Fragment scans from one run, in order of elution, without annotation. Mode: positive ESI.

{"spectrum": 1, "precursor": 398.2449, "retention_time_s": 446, "peak_list": [[131.0847, 48], [184.0730, 119], [255.9999, 68], [337.2033, 54], [396.2305, 99], [398.2436, 999]]}

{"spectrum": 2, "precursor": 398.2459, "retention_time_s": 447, "peak_list": [[131.0870, 25], [163.0157, 29], [184.0712, 55], [256.0038, 31], [264.2698, 31], [274.0092, 25], [337.2025, 62], [396.2398, 25], [398.2450, 999]]}

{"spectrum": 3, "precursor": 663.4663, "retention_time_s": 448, "peak_list": [[184.0728, 131], [341.3025, 8], [477.3497, 7], [663.4668, 999]]}

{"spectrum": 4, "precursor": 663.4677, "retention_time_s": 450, "peak_list": [[125.0024, 11], [184.0728, 281], [185.0735, 13], [311.2987, 14], [341.3042, 16], [477.3556, 34], [481.3517, 17], [663.4670, 999]]}

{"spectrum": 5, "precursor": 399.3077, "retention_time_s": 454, "peak_list": [[172.9545, 7], [175.0110, 8], [184.0728, 14], [231.0783, 8], [337.2068, 14], [355.2180, 7], [399.3084, 999]]}

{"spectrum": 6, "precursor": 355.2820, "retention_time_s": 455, "peak_list": [[86.0967, 28], [125.0001, 54], [184.0733, 262], [264.2705, 111], [265.2744, 65], [317.1807, 75], [355.2810, 999]]}

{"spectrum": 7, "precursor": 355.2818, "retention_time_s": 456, "peak_list": [[125.0020, 100], [184.0707, 301], [185.0749, 48], [263.2348, 38], [264.2631, 111], [265.2691, 109], [303.1677, 46], [317.1776, 41], [335.1906, 69], [355.2816, 999]]}

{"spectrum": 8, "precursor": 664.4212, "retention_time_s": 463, "peak_list": [[95.0865, 32], [109.1009, 40], [184.0735, 999], [185.0755, 96], [341.3087, 62], [410.2417, 41], [481.3905, 201], [482.3951, 50], [664.4294, 225]]}

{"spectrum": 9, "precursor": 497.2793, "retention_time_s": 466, "peak_list": [[158.9661, 52], [184.0726, 126], [264.2659, 49], [362.2603, 159], [371.2646, 239], [371.7651, 105], [380.2684, 93], [441.2147, 194], [442.2199, 52], [497.2791, 999]]}

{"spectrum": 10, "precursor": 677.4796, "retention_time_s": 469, "peak_list": [[184.0728, 346], [185.0776, 14], [186.0781, 11], [311.2963, 17], [341.3055, 14], [491.3767, 16], [493.3879, 20], [674.4013, 10], [677.4825, 999]]}

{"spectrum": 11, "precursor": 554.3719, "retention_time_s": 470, "peak_list": [[104.1075, 60], [184.0716, 227], [299.1989, 25], [340.3140, 32], [341.3298, 35], [411.3445, 185], [412.3492, 33], [426.3224, 47], [552.3953, 47], [554.3752, 999]]}

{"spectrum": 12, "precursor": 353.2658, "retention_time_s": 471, "peak_list": [[82.0662, 45], [86.0977, 46], [87.1002, 50], [125.0015, 157], [184.0719, 999], [185.0764, 74], [223.0495, 47], [264.2682, 588], [265.2717, 250], [353.2661, 60]]}

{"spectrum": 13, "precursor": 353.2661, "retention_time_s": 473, "peak_list": [[82.0654, 45], [86.0981, 68], [124.9996, 167], [184.0738, 999], [264.2671, 566], [265.2715, 197]]}

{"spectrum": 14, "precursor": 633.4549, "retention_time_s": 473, "peak_list": [[165.0888, 28], [184.0710, 176], [226.9509, 50], [239.1283, 32], [294.3126, 24], [353.2694, 25], [392.2915, 33], [631.3718, 25], [633.4562, 999]]}

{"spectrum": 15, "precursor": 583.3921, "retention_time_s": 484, "peak_list": [[95.0873, 17], [133.0795, 15], [184.0713, 17], [337.1978, 17], [558.0121, 35], [580.3315, 20], [581.3471, 21], [583.3934, 999]]}

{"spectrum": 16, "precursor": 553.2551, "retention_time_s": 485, "peak_list": [[184.0698, 34], [419.1814, 59], [420.1879, 27], [502.3277, 32], [551.3605, 21], [553.2568, 999]]}

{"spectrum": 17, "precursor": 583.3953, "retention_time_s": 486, "peak_list": [[184.0713, 57], [519.2552, 32], [558.0235, 29], [581.3807, 27], [583.3938, 999]]}

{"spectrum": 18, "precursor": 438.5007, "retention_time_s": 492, "peak_list": [[184.0733, 92], [438.5020, 999]]}

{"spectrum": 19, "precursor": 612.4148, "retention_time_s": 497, "peak_list": [[184.0725, 23], [313.1961, 18], [609.3809, 24], [612.4143, 999]]}

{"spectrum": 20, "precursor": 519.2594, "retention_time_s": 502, "peak_list": [[184.0723, 27], [362.2506, 14], [371.2499, 21], [371.7681, 18], [380.2718, 14], [516.3347, 12], [516.3939, 146], [517.3912, 31], [519.2606, 999]]}

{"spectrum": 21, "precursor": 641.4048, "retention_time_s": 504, "peak_list": [[134.0607, 18], [184.0732, 30], [283.2622, 26], [371.2672, 14], [371.7686, 18], [556.3558, 16], [557.3641, 16], [638.3971, 26], [639.3940, 230], [641.4079, 999]]}

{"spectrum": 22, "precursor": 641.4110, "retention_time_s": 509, "peak_list": [[184.0730, 80], [233.1714, 109], [283.2640, 93], [638.3818, 81], [639.3898, 999]]}

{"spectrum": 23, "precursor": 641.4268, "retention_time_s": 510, "peak_list": [[184.0704, 24], [283.2621, 21], [447.2898, 12], [556.3459, 13], [563.3697, 11], [620.7232, 11], [638.3754, 11], [638.4404, 18], [639.3910, 126], [641.4276, 999]]}

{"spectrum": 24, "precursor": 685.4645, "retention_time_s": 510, "peak_list": [[184.0716, 120], [311.2935, 240], [312.2984, 74], [391.2448, 31], [398.3619, 103], [682.4380, 33], [682.6319, 82], [683.4465, 35], [683.6439, 54], [685.4633, 999]]}

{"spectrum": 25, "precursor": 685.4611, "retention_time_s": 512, "peak_list": [[184.0714, 53], [311.2925, 250], [312.2986, 62], [327.2251, 56], [333.1965, 47], [398.3631, 118], [682.6343, 120], [683.4487, 46], [683.6364, 64], [685.4642, 999]]}

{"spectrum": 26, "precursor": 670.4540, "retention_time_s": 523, "peak_list": [[184.0711, 39], [283.2545, 10], [311.2574, 13], [311.2876, 13], [389.2480, 12], [447.2926, 14], [505.3295, 12], [667.4375, 23], [668.4307, 14], [670.4556, 999]]}

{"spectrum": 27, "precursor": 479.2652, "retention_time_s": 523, "peak_list": [[184.0699, 35], [479.2656, 999]]}

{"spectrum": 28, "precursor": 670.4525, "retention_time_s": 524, "peak_list": [[157.0930, 11], [175.1301, 13], [184.0720, 18], [311.2572, 9], [311.2917, 14], [389.2327, 9], [667.4290, 17], [668.4307, 21], [670.4547, 999]]}

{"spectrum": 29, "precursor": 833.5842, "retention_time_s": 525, "peak_list": [[146.9804, 128], [184.0718, 999], [185.0739, 58], [647.4960, 47], [649.5156, 107], [650.5171, 42], [771.4871, 43], [773.5056, 101], [830.5616, 49], [833.5821, 104]]}

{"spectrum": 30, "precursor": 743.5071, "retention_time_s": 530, "peak_list": [[120.9659, 25], [164.0079, 33], [184.0715, 999], [185.0732, 53], [601.5180, 212], [602.5211, 66], [603.5297, 45], [605.4842, 27], [703.4608, 48], [743.4997, 225]]}

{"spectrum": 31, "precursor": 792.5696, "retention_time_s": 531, "peak_list": [[146.9807, 51], [184.0714, 999], [185.0744, 70], [605.5469, 87], [606.5496, 40], [651.5312, 259], [652.5350, 113], [731.4969, 42], [790.5649, 45], [792.5793, 51]]}

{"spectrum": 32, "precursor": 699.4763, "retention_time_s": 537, "peak_list": [[117.0918, 14], [184.0711, 283], [186.1218, 16], [311.2931, 200], [312.2956, 43], [337.2710, 71], [339.2805, 16], [696.6467, 52], [697.6574, 25], [699.4760, 999]]}

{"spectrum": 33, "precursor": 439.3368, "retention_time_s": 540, "peak_list": [[184.0690, 77], [439.3368, 999]]}

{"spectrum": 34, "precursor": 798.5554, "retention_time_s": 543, "peak_list": [[86.0977, 85], [146.9804, 372], [184.0714, 999], [313.2705, 61], [599.4986, 136], [613.4761, 129], [621.4807, 647], [737.4664, 101], [745.4747, 365], [796.5383, 123]]}

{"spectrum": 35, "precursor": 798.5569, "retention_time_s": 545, "peak_list": [[86.0972, 48], [146.9800, 233], [184.0713, 999], [185.0753, 46], [599.5010, 85], [613.4744, 63], [621.4822, 319], [745.4745, 195], [780.5490, 52], [796.5408, 69]]}

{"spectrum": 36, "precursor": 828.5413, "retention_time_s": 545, "peak_list": [[86.0970, 174], [146.9804, 874], [184.0713, 999], [647.4972, 763], [648.5006, 326], [649.5137, 482], [771.4873, 608], [772.4933, 290], [773.5046, 433], [828.5451, 199]]}

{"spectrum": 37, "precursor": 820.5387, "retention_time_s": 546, "peak_list": [[146.9799, 99], [184.0712, 999], [635.4617, 286], [636.4628, 111], [637.4749, 175], [759.4515, 225], [760.4559, 100], [761.4660, 178], [818.5309, 120], [820.5360, 170]]}

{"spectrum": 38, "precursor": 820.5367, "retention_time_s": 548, "peak_list": [[146.9809, 120], [184.0711, 999], [635.4609, 99], [637.4731, 142], [639.4911, 77], [759.4510, 87], [761.4691, 147], [763.4787, 97], [818.5829, 94], [820.5383, 101]]}

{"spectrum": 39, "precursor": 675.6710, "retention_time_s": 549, "peak_list": [[184.0710, 999], [185.0779, 69], [303.2995, 125], [321.3109, 240], [338.3387, 938], [339.3412, 266], [673.4326, 154], [673.4869, 65], [673.7640, 105], [674.0985, 76]]}

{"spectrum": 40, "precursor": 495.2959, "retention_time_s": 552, "peak_list": [[494.4691, 6], [494.5623, 197], [495.2958, 999], [495.5032, 5], [495.5661, 72]]}

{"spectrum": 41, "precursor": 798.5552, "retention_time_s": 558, "peak_list": [[146.9803, 203], [184.0710, 999], [185.0747, 61], [599.4971, 79], [621.4800, 283], [736.4546, 46], [739.4807, 50], [745.4720, 183], [780.5460, 53], [798.5573, 66]]}

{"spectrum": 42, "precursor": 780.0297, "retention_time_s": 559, "peak_list": [[86.0973, 20], [146.9801, 121], [184.0710, 999], [185.0739, 51], [577.5136, 38], [599.4956, 64], [600.4980, 20], [721.4733, 18], [723.4874, 73], [724.4920, 25]]}

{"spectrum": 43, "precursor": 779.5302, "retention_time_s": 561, "peak_list": [[86.0974, 29], [146.9800, 203], [184.0709, 999], [185.0740, 38], [577.5129, 44], [597.4814, 51], [599.4946, 83], [721.4718, 54], [723.4871, 93], [724.4914, 29]]}

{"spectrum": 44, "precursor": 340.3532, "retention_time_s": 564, "peak_list": [[88.0757, 119], [338.3352, 30], [340.3536, 999]]}

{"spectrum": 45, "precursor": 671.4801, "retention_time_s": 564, "peak_list": [[184.0715, 114], [283.2589, 40], [335.2159, 67], [391.2388, 44], [668.4348, 45], [668.7698, 583], [669.1060, 660], [669.4390, 491], [669.7735, 289], [671.4785, 999]]}

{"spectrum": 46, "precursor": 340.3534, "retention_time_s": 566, "peak_list": [[88.0760, 147], [100.0772, 19], [338.3399, 70], [340.3534, 999]]}

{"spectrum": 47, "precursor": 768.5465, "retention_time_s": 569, "peak_list": [[146.9805, 89], [184.0705, 631], [203.1768, 79], [330.2756, 53], [341.3004, 309], [342.3036, 89], [627.5287, 999], [628.5317, 468], [629.5356, 120], [766.5672, 53]]}

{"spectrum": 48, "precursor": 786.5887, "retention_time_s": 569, "peak_list": [[146.9796, 180], [184.0705, 999], [185.0737, 89], [578.5145, 50], [599.4933, 52], [600.4982, 71], [724.4893, 92], [782.5575, 46], [783.5631, 175], [784.5678, 78]]}

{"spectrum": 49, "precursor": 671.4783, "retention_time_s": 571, "peak_list": [[184.0700, 30], [311.2869, 17], [335.2139, 74], [391.2441, 36], [557.3774, 20], [668.4305, 16], [668.7658, 35], [669.1041, 70], [669.4328, 53], [671.4790, 999]]}

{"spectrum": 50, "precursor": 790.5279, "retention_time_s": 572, "peak_list": [[146.9800, 147], [164.0059, 236], [184.0707, 999], [649.5099, 250], [650.5138, 117], [729.4740, 130], [747.4860, 160], [787.0353, 251], [787.5336, 143], [790.5287, 259]]}

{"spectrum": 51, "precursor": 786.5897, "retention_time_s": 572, "peak_list": [[146.9798, 159], [184.0706, 999], [185.0739, 76], [578.5169, 42], [600.4968, 70], [649.5104, 51], [724.4893, 82], [782.5587, 39], [783.5613, 160], [784.5695, 82]]}

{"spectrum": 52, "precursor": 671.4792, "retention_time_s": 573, "peak_list": [[184.0707, 40], [333.2020, 58], [335.2148, 133], [336.2142, 41], [339.2830, 42], [391.2386, 41], [668.7708, 149], [669.1070, 67], [669.4639, 411], [671.4783, 999]]}

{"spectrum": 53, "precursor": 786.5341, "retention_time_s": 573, "peak_list": [[146.9796, 185], [184.0704, 999], [185.0736, 84], [600.4975, 61], [649.5123, 50], [724.4892, 79], [782.5591, 47], [783.5618, 150], [784.5717, 91], [786.5339, 113]]}

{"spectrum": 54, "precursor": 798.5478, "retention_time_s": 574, "peak_list": [[146.9805, 198], [184.0704, 999], [185.0737, 75], [613.4726, 120], [621.4778, 114], [737.4657, 92], [739.4816, 83], [755.4904, 105], [796.5289, 94], [798.5470, 129]]}

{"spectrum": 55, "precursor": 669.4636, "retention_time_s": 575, "peak_list": [[227.1253, 51], [283.2527, 41], [311.2928, 49], [333.1980, 103], [335.2073, 92], [337.2691, 42], [389.2191, 33], [390.2268, 31], [669.4626, 999]]}

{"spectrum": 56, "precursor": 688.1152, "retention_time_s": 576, "peak_list": [[184.0702, 999], [185.0732, 53], [250.2511, 49], [685.4453, 35], [688.1152, 516]]}

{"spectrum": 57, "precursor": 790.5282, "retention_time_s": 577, "peak_list": [[146.9799, 231], [164.0061, 146], [184.0703, 999], [649.5085, 206], [729.4752, 300], [730.4785, 132], [787.0364, 244], [787.5372, 182], [788.5461, 242], [790.5314, 188]]}

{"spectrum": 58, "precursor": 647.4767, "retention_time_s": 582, "peak_list": [[335.2167, 74], [391.2340, 39], [644.0895, 566], [644.4268, 772], [644.7570, 428], [645.0955, 185], [645.3727, 41], [645.4205, 110], [645.7667, 31], [647.4775, 999]]}

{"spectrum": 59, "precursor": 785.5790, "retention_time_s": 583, "peak_list": [[146.9799, 231], [184.0705, 999], [185.0730, 55], [577.5120, 57], [599.4926, 91], [723.4855, 96], [724.4866, 52], [729.4741, 46], [782.5577, 157], [783.5620, 90]]}

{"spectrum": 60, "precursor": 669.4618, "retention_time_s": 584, "peak_list": [[283.2562, 48], [311.2886, 47], [333.1979, 99], [334.2094, 40], [335.2156, 28], [389.2231, 56], [644.4141, 30], [669.4607, 999]]}

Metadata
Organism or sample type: Mus musculus
Instrument: impact
Preparation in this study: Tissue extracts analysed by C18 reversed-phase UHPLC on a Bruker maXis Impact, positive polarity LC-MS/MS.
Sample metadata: treatment: GBS colonization; material: uterus; method: C18 RP-UHPLC positive maXis Impact
Accession: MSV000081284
